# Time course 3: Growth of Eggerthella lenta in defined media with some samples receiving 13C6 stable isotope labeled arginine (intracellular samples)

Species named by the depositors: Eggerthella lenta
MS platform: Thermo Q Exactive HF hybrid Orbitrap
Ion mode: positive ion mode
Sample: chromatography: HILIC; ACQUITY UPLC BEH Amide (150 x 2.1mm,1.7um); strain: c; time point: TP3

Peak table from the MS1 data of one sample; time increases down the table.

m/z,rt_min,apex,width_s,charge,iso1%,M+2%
143.118,4.60,5.6e4,8,-,-,-
161.103,4.60,3.6e4,6,-,-,-
141.967,4.60,1.9e5,5,-,-,-
183.985,4.60,1.3e5,17,-,-,-
332.912,4.60,1.1e5,21,-,-,-
113.071,4.60,8.1e4,10,-,-,-
226.012,4.60,7.3e4,6,-,-,-
343.212,4.60,4.5e4,7,-,-,-
214.151,4.61,1.6e5,4,-,-,-
214.049,4.61,6.4e4,10,-,-,-
434.822,4.61,5.5e4,6,-,-,-
117.074,4.61,4.4e4,7,-,-,-
223.054,4.61,4.3e4,20,-,-,-
168.920,4.61,4.0e4,25,-,-,-
176.144,4.61,3.5e4,4,-,-,-
192.160,4.62,3.9e5,6,1,11,-
105.070,4.62,2.9e5,7,-,-,-
198.177,4.62,2.7e5,9,-,-,-
202.123,4.62,2.2e5,304,-,-,-
181.993,4.62,1.0e5,42,-,-,-
99.014,4.62,7.4e4,7,-,-,-
60.057,4.62,6.2e4,3,-,-,-
112.076,4.62,5.3e4,45,-,-,-
114.935,4.62,5.0e4,30,-,-,-
194.118,4.62,4.9e4,6,-,-,-
337.121,4.62,4.8e4,30,-,-,-
285.894,4.63,5.7e5,66,-,-,-
274.274,4.63,2.1e5,15,1,26,-
142.004,4.63,1.6e5,8,-,-,-
364.798,4.63,1.4e5,61,-,-,-
183.030,4.63,8.2e4,40,-,-,-
126.968,4.63,7.6e4,43,-,-,-
209.946,4.63,6.8e4,54,-,-,-
99.969,4.63,5.7e4,4,-,-,-
304.902,4.63,5.4e4,51,-,-,-
181.133,4.63,3.9e4,20,-,-,-
214.067,4.65,2.2e5,2,-,-,-
96.961,4.65,1.7e5,43,-,-,-
141.969,4.65,1.0e5,19,-,-,-
183.001,4.65,7.4e4,6,-,-,-
161.973,4.65,4.8e4,33,-,-,-
437.797,4.65,3.8e4,12,-,-,-
158.972,4.66,1.6e5,67,-,-,-
291.885,4.66,1.5e5,32,-,-,-
304.892,4.66,8.5e4,27,-,-,-
309.895,4.66,4.2e4,31,-,-,-
474.291,4.66,4.0e4,10,-,-,-
206.067,4.66,3.8e4,9,-,-,-
303.904,4.66,1.3e5,56,-,-,-
214.119,4.66,1.0e5,21,-,-,-
196.156,4.66,9.8e4,7,-,-,-
230.248,4.66,8.3e4,38,-,-,-
336.803,4.66,4.2e4,15,-,-,-
400.822,4.66,4.0e4,9,-,-,-
178.035,4.66,4.0e4,37,-,-,-
115.095,4.66,3.7e4,10,-,-,-
359.819,4.67,2.9e5,55,-,-,-
182.191,4.67,2.0e5,27,-,-,-
98.972,4.67,1.4e5,49,-,-,-
214.143,4.67,1.4e5,4,-,-,-
214.060,4.67,1.2e5,4,-,-,-
114.964,4.67,1.1e5,24,-,-,-
244.867,4.67,8.4e4,25,-,-,-
432.823,4.67,6.6e4,25,-,-,-
173.128,4.67,4.5e4,3,-,-,-
64.016,4.67,3.9e4,4,-,-,-
140.967,4.68,6.2e4,9,-,-,-
214.150,4.70,1.9e5,4,-,-,-
264.873,4.72,2.1e5,67,-,-,-
182.998,4.72,1.1e5,20,-,-,-
196.183,4.72,1.1e5,24,-,-,-
355.877,4.72,6.7e4,40,-,-,-
99.969,4.72,5.5e4,4,-,-,-
88.022,4.72,4.1e4,6,-,-,-
101.071,4.72,3.8e4,27,-,-,-
460.780,4.72,3.6e4,3,-,-,-
214.112,4.73,2.3e5,9,-,-,-
100.510,4.73,4.8e4,21,-,-,-
60.058,4.74,9.1e4,6,-,-,-
198.196,4.74,8.5e4,29,-,-,-
357.824,4.74,6.0e4,39,-,-,-
144.138,4.74,5.8e4,31,-,-,-
496.305,4.74,5.6e4,26,-,-,-
214.126,4.74,5.6e4,8,-,-,-
460.270,4.74,5.2e4,10,-,-,-
214.210,4.74,4.7e4,2,-,-,-
141.485,4.74,4.2e4,13,-,-,-
213.974,4.74,4.1e4,11,-,-,-
153.139,4.74,4.1e4,10,-,-,-
176.144,4.74,4.0e4,6,-,-,-
198.134,4.74,3.6e4,11,-,-,-
141.965,4.75,2.5e5,79,-,-,-
214.035,4.75,2.5e5,3,-,-,-
196.180,4.75,2.0e5,32,-,-,-
392.793,4.75,1.6e5,45,-,-,-
464.723,4.75,1.0e5,31,-,-,-
246.243,4.75,9.9e4,15,-,-,-
141.929,4.75,9.1e4,10,-,-,-
651.679,4.75,5.8e4,3,-,-,-
404.816,4.75,5.5e4,97,-,-,-
248.863,4.75,5.4e4,10,-,-,-
322.286,4.75,5.1e4,25,-,-,-
71.971,4.75,4.9e4,68,-,-,-
371.316,4.75,3.8e4,8,-,-,-
197.168,4.75,8.7e4,14,-,-,-
306.902,4.75,8.2e4,31,-,-,-
135.102,4.75,4.8e4,40,-,-,-
139.960,4.75,3.8e4,4,-,-,-
327.919,4.76,1.3e5,55,-,-,-
419.775,4.76,4.5e4,5,-,-,-
518.318,4.77,8.3e4,14,-,-,-
118.943,4.77,7.3e4,56,-,-,-
214.030,4.78,2.3e5,9,-,-,-
99.014,4.80,1.0e5,7,-,-,-
217.098,4.80,5.9e4,5,-,-,-
137.046,4.80,4.7e4,8,-,-,-
336.803,4.80,3.7e4,5,-,-,-
134.081,4.80,3.6e4,4,-,-,-
100.932,4.82,3.3e5,30,-,-,-
96.972,4.82,2.1e5,64,-,-,-
98.961,4.82,1.9e5,23,-,-,-
116.143,4.82,1.3e5,36,-,-,-
123.964,4.82,1.2e5,43,-,-,-
214.060,4.82,9.3e4,5,-,-,-
141.990,4.82,8.6e4,14,-,-,-
97.965,4.82,6.9e4,26,-,-,-
143.154,4.82,4.3e4,22,-,-,-
160.108,4.83,5.5e5,5,1,6,-
286.892,4.83,2.7e5,58,-,-,-
218.212,4.83,2.2e5,23,-,-,-
196.160,4.83,2.0e5,25,-,-,-
214.116,4.83,1.3e5,12,-,-,-
405.824,4.83,8.3e4,39,-,-,-
182.969,4.83,7.1e4,30,-,-,-
196.152,4.83,6.7e4,25,-,-,-
206.139,4.83,5.9e4,3,-,-,-
110.060,4.83,4.3e4,24,-,-,-
154.967,4.83,4.0e4,3,-,-,-
232.113,4.84,3.7e4,6,-,-,-
268.104,4.85,2.6e5,4,-,-,-
154.990,4.85,2.4e5,68,-,-,-
214.123,4.85,6.0e4,7,-,-,-
140.127,4.85,4.9e4,16,-,-,-
227.220,4.85,3.6e4,8,-,-,-
125.107,4.86,4.8e5,56,-,-,-
125.090,4.86,7.4e4,61,-,-,-
97.973,4.86,5.4e4,9,-,-,-
154.123,4.86,3.9e4,10,-,-,-
60.045,4.87,6.2e5,75,-,-,-
198.177,4.87,2.4e5,12,-,-,-
157.170,4.87,9.9e4,26,-,-,-
112.018,4.87,4.0e4,4,-,-,-
106.050,4.87,4.0e4,12,-,-,-
99.014,4.88,1.0e5,5,-,-,-
60.058,4.88,9.9e4,9,-,-,-
214.044,4.88,5.7e4,6,-,-,-
214.206,4.88,5.2e4,5,-,-,-
140.967,4.89,7.5e4,6,-,-,-
371.327,4.89,5.0e4,7,-,-,-
348.238,4.89,4.5e4,4,-,-,-
126.111,4.89,4.3e4,33,-,-,-
302.916,4.89,4.3e4,7,-,-,-
156.138,4.89,4.2e4,15,-,-,-
201.976,4.89,3.9e4,5,-,-,-
198.134,4.89,3.6e4,8,-,-,-
623.186,4.90,4.7e4,6,-,-,-
115.095,4.90,3.6e4,4,-,-,-
141.990,4.91,6.1e4,3,-,-,-
190.123,4.91,5.8e4,85,-,-,-
144.081,4.91,5.8e4,5,-,-,-
309.895,4.91,5.0e4,20,-,-,-
144.963,4.91,4.7e4,6,-,-,-
206.067,4.91,4.2e4,6,-,-,-
73.084,4.91,4.0e4,19,-,-,-
190.979,4.91,3.8e4,5,-,-,-
89.107,4.92,3.7e4,7,-,-,-
214.034,4.92,3.0e5,5,-,-,-
562.343,4.92,1.4e5,7,-,-,-
99.092,4.92,7.4e4,8,-,-,-
540.833,4.92,5.8e4,10,-,-,-
404.301,4.92,3.8e4,6,-,-,-
518.820,4.92,3.6e4,7,-,-,-
288.892,4.93,3.3e5,60,-,-,-
102.091,4.93,2.3e5,7,-,-,-
141.964,4.93,2.3e5,15,-,-,-
182.993,4.93,2.2e5,10,-,-,-
163.991,4.93,1.3e5,38,-,-,-
99.014,4.93,1.1e5,3,-,-,-
137.988,4.93,9.8e4,31,-,-,-
197.001,4.93,9.6e4,18,-,-,-
140.967,4.93,7.8e4,6,-,-,-
182.939,4.93,6.5e4,19,-,-,-
631.991,4.93,5.2e4,8,-,-,-
651.680,4.93,4.0e4,18,-,-,-
159.027,4.93,4.0e4,9,-,-,-
114.935,4.93,3.8e4,7,-,-,-
177.980,4.93,3.7e4,2,-,-,-
151.096,4.93,3.6e4,10,-,-,-
355.041,4.94,1.7e5,71,-,-,-
208.170,4.94,5.3e4,99,-,-,-
187.985,4.94,5.2e4,14,-,-,-
144.988,4.94,5.2e4,4,-,-,-
154.967,4.94,3.9e4,18,-,-,-
83.086,4.95,2.1e5,5,-,-,-
584.859,4.95,8.7e4,13,-,-,-
218.091,4.95,5.1e4,14,-,-,-
184.134,4.95,3.9e4,7,-,-,-
80.050,4.95,3.7e4,11,-,-,-
196.161,4.96,2.1e5,3,-,-,-
318.792,4.96,2.0e5,59,-,-,-
540.331,4.96,1.1e5,9,-,-,-
196.153,4.96,8.8e4,9,-,-,-
214.057,4.96,6.0e4,4,-,-,-
182.118,4.96,5.8e4,3,-,-,-
121.065,4.96,4.7e4,18,-,-,-
336.803,4.96,4.5e4,13,-,-,-
640.396,4.96,4.0e4,6,-,-,-
143.959,4.97,5.5e5,11,-,-,-
178.144,4.97,3.0e5,5,-,-,-
99.014,4.97,1.4e5,4,-,-,-
60.058,4.97,9.8e4,7,-,-,-
658.409,4.97,7.8e4,5,-,-,-
196.188,4.97,5.4e4,21,-,-,-
233.122,4.97,5.3e4,21,-,-,-
276.897,4.97,4.8e4,9,-,-,-
183.001,4.98,5.7e4,23,-,-,-
135.121,4.98,5.4e4,10,-,-,-
78.042,4.98,5.2e4,84,-,-,-
241.228,4.98,4.8e4,15,-,-,-
214.150,4.99,1.9e5,5,-,-,-
649.402,4.99,8.8e4,5,-,-,-
431.824,4.99,7.5e4,13,-,-,-
121.076,4.99,4.9e4,6,-,-,-
223.054,4.99,4.3e4,22,-,-,-
198.124,4.99,3.8e4,10,-,-,-
87.004,5.00,1.2e5,20,-,-,-
215.105,5.00,1.0e5,12,-,-,-
667.012,5.00,7.0e4,4,-,-,-
562.845,5.00,6.7e4,17,-,-,-
343.296,5.01,1.4e5,7,-,-,-
196.118,5.01,6.3e4,17,-,-,-
316.797,5.01,5.0e4,29,-,-,-
303.174,5.01,4.8e4,14,-,-,-
658.207,5.01,4.7e4,10,-,-,-
156.138,5.01,4.7e4,11,-,-,-
127.968,5.01,4.2e4,5,-,-,-
143.154,5.01,3.9e4,3,-,-,-
177.980,5.01,3.6e4,3,-,-,-
584.357,5.03,1.5e5,13,1,24,-
60.081,5.03,1.3e5,4,-,-,-
98.014,5.03,1.1e5,23,-,-,-
583.377,5.03,8.7e4,5,-,-,-
197.168,5.03,8.3e4,14,-,-,-
108.064,5.03,5.3e4,3,-,-,-
71.972,5.03,4.0e4,25,-,-,-
214.031,5.04,3.2e5,9,-,-,-
74.098,5.04,3.0e5,4,1,11,-
226.217,5.04,2.0e5,344,-,-,-
99.014,5.04,1.3e5,5,-,-,-
606.370,5.04,1.3e5,13,2,55,-
215.105,5.04,1.1e5,10,-,-,-
77.999,5.04,8.3e4,19,-,-,-
676.018,5.04,6.7e4,7,-,-,-
194.118,5.04,5.4e4,34,-,-,-
139.087,5.04,4.5e4,5,-,-,-
214.130,5.05,9.5e4,3,-,-,-
60.057,5.05,8.6e4,3,-,-,-
214.123,5.05,6.6e4,11,-,-,-
693.429,5.05,5.0e4,6,-,-,-
100.078,5.05,4.5e4,10,-,-,-
196.159,5.05,2.3e5,17,-,-,-
84.045,5.05,5.6e4,81,-,-,-
140.967,5.05,5.4e4,4,-,-,-
505.749,5.05,5.3e4,25,-,-,-
617.718,5.05,4.8e4,3,-,-,-
435.820,5.05,4.4e4,16,-,-,-
328.893,5.05,4.0e4,5,-,-,-
711.038,5.05,3.7e4,4,-,-,-
203.126,5.05,3.7e4,7,-,-,-
130.098,5.07,3.4e5,5,-,-,-
214.147,5.07,3.3e5,59,-,-,-
334.223,5.07,3.1e5,3,1,20,-
97.514,5.07,1.6e5,20,-,-,-
175.119,5.07,9.1e4,34,-,-,-
218.175,5.07,8.2e4,5,-,-,-
693.629,5.07,8.0e4,6,-,-,-
226.012,5.07,5.3e4,8,-,-,-
338.052,5.07,4.4e4,5,-,-,-
363.790,5.07,4.4e4,5,-,-,-
343.212,5.07,3.9e4,74,-,-,-
610.214,5.08,1.0e5,3,-,-,-
60.057,5.08,8.8e4,2,-,-,-
214.060,5.08,7.3e4,8,-,-,-
313.929,5.08,5.3e4,38,-,-,-
711.440,5.08,5.2e4,6,-,-,-
144.113,5.08,5.2e4,22,-,-,-
184.134,5.08,4.5e4,8,-,-,-
227.220,5.08,4.2e4,18,-,-,-
437.796,5.08,4.1e4,7,-,-,-
146.096,5.08,3.7e4,3,-,-,-
197.168,5.08,9.0e4,11,-,-,-
89.507,5.09,3.0e5,42,-,-,-
196.152,5.09,6.0e4,6,-,-,-
140.967,5.09,4.2e4,3,-,-,-
198.177,5.10,3.0e5,12,-,-,-
198.196,5.10,9.1e4,12,-,-,-
228.232,5.10,5.5e4,33,-,-,-
143.154,5.10,4.9e4,6,-,-,-
226.192,5.10,4.6e4,17,-,-,-
434.821,5.10,3.9e4,5,-,-,-
210.185,5.10,3.7e4,7,-,-,-
73.076,5.11,3.5e5,187,-,-,-
127.098,5.11,1.4e5,3,-,-,-
84.081,5.11,1.3e5,71,-,-,-
214.064,5.11,1.1e5,7,-,-,-
183.985,5.11,1.1e5,18,-,-,-
60.058,5.11,9.9e4,6,-,-,-
184.540,5.11,8.5e4,43,-,-,-
617.550,5.11,6.5e4,7,-,-,-
141.991,5.11,5.9e4,3,-,-,-
196.180,5.12,2.1e5,15,-,-,-
231.130,5.12,6.1e4,4,-,-,-
182.940,5.12,5.6e4,10,-,-,-
118.968,5.12,3.9e4,4,-,-,-
132.066,5.12,3.8e4,5,-,-,-
582.658,5.12,3.6e4,11,-,-,-
99.014,5.13,1.4e5,6,-,-,-
101.096,5.14,6.9e4,37,-,-,-
213.207,5.14,6.4e4,4,-,-,-
214.977,5.14,6.0e4,5,-,-,-
92.037,5.15,5.6e5,43,1,6,-
141.967,5.15,1.2e5,7,-,-,-
650.898,5.15,6.3e4,20,-,-,-
647.069,5.15,3.8e4,5,-,-,-
214.070,5.17,3.5e5,10,-,-,-
214.112,5.17,2.6e5,5,-,-,-
215.105,5.17,1.1e5,7,-,-,-
196.152,5.17,7.9e4,10,-,-,-
233.122,5.17,5.4e4,12,-,-,-
196.219,5.17,5.1e4,6,-,-,-
213.868,5.17,4.3e4,5,-,-,-
90.055,5.18,3.5e5,35,-,-,-
628.383,5.18,1.1e5,13,2,65,-
85.076,5.19,2.3e5,6,-,-,-
650.397,5.19,1.1e5,12,1,33,-
672.409,5.19,8.4e4,12,-,-,-
109.022,5.19,7.8e4,10,-,-,-
625.056,5.19,4.9e4,10,-,-,-
94.065,5.19,4.2e4,42,-,-,-
197.168,5.20,1.0e5,15,-,-,-
694.924,5.20,5.6e4,8,-,-,-
195.994,5.20,4.2e4,34,-,-,-
73.065,5.21,3.1e5,27,-,-,-
214.129,5.21,5.4e4,11,-,-,-
214.204,5.21,5.3e4,6,-,-,-
124.076,5.21,5.1e4,6,-,-,-
140.967,5.21,4.9e4,7,-,-,-
80.050,5.21,4.0e4,11,-,-,-
184.145,5.21,3.8e4,5,-,-,-
237.232,5.21,3.7e4,7,-,-,-
112.967,5.21,3.5e4,19,-,-,-
196.120,5.22,6.9e4,24,-,-,-
673.412,5.22,3.6e4,10,-,-,-
142.004,5.23,1.8e5,45,-,-,-
277.860,5.23,7.1e4,10,-,-,-
213.197,5.23,4.5e4,4,-,-,-
276.897,5.23,4.3e4,21,-,-,-
610.381,5.23,3.9e4,6,-,-,-
122.964,5.24,4.5e4,8,-,-,-
617.718,5.24,4.0e4,5,-,-,-
214.067,5.24,2.0e5,5,-,-,-
214.972,5.24,1.8e5,3,-,-,-
182.976,5.24,1.2e5,16,-,-,-
197.168,5.24,8.1e4,5,-,-,-
196.120,5.24,7.2e4,15,-,-,-
672.911,5.24,7.2e4,5,-,-,-
694.423,5.24,7.1e4,6,-,-,-
74.085,5.24,6.8e4,24,-,-,-
141.102,5.24,5.4e4,22,-,-,-
141.970,5.24,4.4e4,21,-,-,-
140.966,5.24,4.2e4,9,-,-,-
173.128,5.24,3.8e4,9,-,-,-
143.959,5.25,3.6e5,8,-,-,-
214.109,5.25,3.2e5,6,-,-,-
219.048,5.25,5.8e4,69,-,-,-
129.066,5.25,4.8e4,45,-,-,-
141.991,5.25,4.6e4,9,-,-,-
214.074,5.26,5.8e5,43,-,-,-
716.437,5.26,6.4e4,6,2,69,-
254.223,5.26,5.9e4,11,-,-,-
198.177,5.27,2.8e5,11,-,-,-
320.207,5.27,1.6e5,3,-,-,-
214.119,5.27,1.3e5,5,-,-,-
214.057,5.27,1.1e5,5,-,-,-
97.076,5.27,8.5e4,52,-,-,-
110.522,5.27,8.3e4,23,-,-,-
182.940,5.27,5.3e4,27,-,-,-
241.228,5.27,3.9e4,6,-,-,-
313.929,5.27,3.9e4,16,-,-,-
320.884,5.27,3.8e4,13,-,-,-
